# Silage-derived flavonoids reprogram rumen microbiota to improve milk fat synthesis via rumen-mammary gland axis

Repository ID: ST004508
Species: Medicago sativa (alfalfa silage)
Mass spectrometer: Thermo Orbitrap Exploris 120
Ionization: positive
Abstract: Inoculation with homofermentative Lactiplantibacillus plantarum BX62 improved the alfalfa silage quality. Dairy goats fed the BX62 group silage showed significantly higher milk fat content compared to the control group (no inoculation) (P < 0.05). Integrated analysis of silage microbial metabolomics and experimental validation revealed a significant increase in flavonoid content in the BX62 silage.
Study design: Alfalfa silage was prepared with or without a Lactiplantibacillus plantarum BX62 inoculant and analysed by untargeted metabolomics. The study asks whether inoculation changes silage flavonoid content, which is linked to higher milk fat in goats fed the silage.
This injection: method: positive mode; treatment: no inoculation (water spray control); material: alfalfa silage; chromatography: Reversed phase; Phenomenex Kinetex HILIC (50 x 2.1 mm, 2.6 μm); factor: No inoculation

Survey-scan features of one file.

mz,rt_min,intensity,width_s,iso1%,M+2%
652.4120,2.75,5.1e6,3,31,-
657.3673,2.75,3.2e6,3,29,-
673.3412,2.75,1.8e6,3,32,-
447.1626,2.75,1.6e6,3,-,-
318.1950,2.75,1.5e6,3,-,-
299.1003,2.75,1.4e6,5,-,-
480.1690,2.76,5.9e6,5,24,-
227.1641,2.76,5.6e6,15,-,-
401.1595,2.76,3.0e6,3,29,-
305.1360,2.76,2.5e6,3,21,-
561.1946,2.76,2.4e6,3,28,-
300.1805,2.76,1.6e6,3,-,-
553.1891,2.76,1.5e6,4,-,-
289.1548,2.76,1.3e6,4,-,-
409.1611,2.76,1.3e6,10,-,-
123.5254,2.77,3.7e6,5,-,-
241.1433,2.77,1.4e6,5,-,-
132.5307,2.77,1.4e6,5,-,-
241.0683,2.77,1.4e6,6,-,-
498.2709,2.77,4.3e6,4,29,-
246.0437,2.77,2.1e6,6,-,-
371.0802,2.77,1.8e6,4,-,-
701.3933,2.77,1.4e6,3,-,-
265.1420,2.78,1.0e7,4,13,-
262.0161,2.78,3.6e6,4,15,-
303.1340,2.78,3.5e6,3,17,-
186.0436,2.78,3.3e6,4,22,-
192.9946,2.78,2.6e6,4,-,-
494.1488,2.78,2.2e6,4,27,-
696.4382,2.78,2.1e6,3,36,-
340.2093,2.78,1.4e6,3,37,-
334.1872,2.78,1.3e6,6,-,-
263.0890,2.78,8.3e6,4,13,17
313.1542,2.78,7.5e6,3,18,-
271.1520,2.78,2.3e6,4,-,-
248.1644,2.78,1.7e6,3,-,-
340.1873,2.78,1.7e6,4,-,-
144.0387,2.78,1.5e6,6,-,-
658.2348,2.78,1.3e6,8,-,-
681.2773,2.79,8.6e6,3,40,9
307.1153,2.79,6.7e6,3,-,-
285.1329,2.79,2.9e6,3,-,-
260.0893,2.79,2.9e6,5,-,-
191.1066,2.79,2.6e6,5,-,-
463.1238,2.79,1.7e6,3,-,-
195.1016,2.79,1.7e6,5,-,-
540.1899,2.79,1.7e6,4,-,-
275.1027,2.79,1.7e6,6,-,-
211.0965,2.79,1.7e6,4,-,-
703.2594,2.79,1.3e6,3,-,-
261.0370,2.79,1.2e6,6,-,-
314.1962,2.80,5.5e6,3,17,-
395.0951,2.80,3.0e6,5,20,-
403.1363,2.80,2.9e6,3,18,-
241.1061,2.80,2.2e6,5,-,-
362.1631,2.80,2.2e6,6,-,-
581.1507,2.80,2.0e6,4,34,-
587.1379,2.80,1.9e6,3,31,-
184.0967,2.80,1.8e6,4,-,-
663.1902,2.80,1.3e6,8,-,-
373.2332,2.80,1.3e6,3,-,-
295.1435,2.80,1.2e6,9,-,-
308.1527,2.80,7.1e6,3,15,-
253.1070,2.80,5.8e6,3,14,-
238.1073,2.80,5.1e6,5,13,-
266.1611,2.80,4.3e6,3,-,-
275.0891,2.80,2.7e6,3,-,-
179.0701,2.80,2.5e6,4,-,-
187.1328,2.80,1.8e6,4,-,-
169.1222,2.80,1.8e6,4,-,-
127.1116,2.80,1.5e6,3,-,-
171.1378,2.80,1.4e6,4,-,-
267.1568,2.81,3.8e6,6,14,-
250.1298,2.81,1.9e6,4,-,-
237.1097,2.81,1.7e6,3,-,-
366.2272,2.81,1.2e6,5,-,-
318.1813,2.82,5.7e6,4,17,-
332.2221,2.82,2.0e6,6,-,-
335.1603,2.82,1.7e6,5,28,-
302.1963,2.82,1.3e6,4,-,-
230.0787,2.82,1.0e7,4,12,-
376.1983,2.82,4.9e6,4,19,-
166.0862,2.82,4.3e6,7,11,-
120.0806,2.82,2.9e6,5,-,-
230.1022,2.82,2.3e6,5,-,-
358.2704,2.82,1.4e6,7,-,-
283.1520,2.82,1.3e6,8,-,-
257.0996,2.83,4.8e6,4,13,-
436.2117,2.83,2.4e6,4,21,-
194.0811,2.83,2.1e6,3,-,-
162.0912,2.83,1.4e6,4,-,-
454.1859,2.83,1.4e6,4,-,-
183.0651,2.84,1.9e6,3,-,-
510.1794,2.84,1.7e6,5,28,-
299.0689,2.84,1.7e6,4,-,-
338.1632,2.84,1.7e6,4,-,-
307.1288,2.85,8.8e6,4,15,-
239.0890,2.85,6.1e6,7,10,10
248.0920,2.85,4.7e6,5,16,-
242.1751,2.85,4.6e6,3,16,-
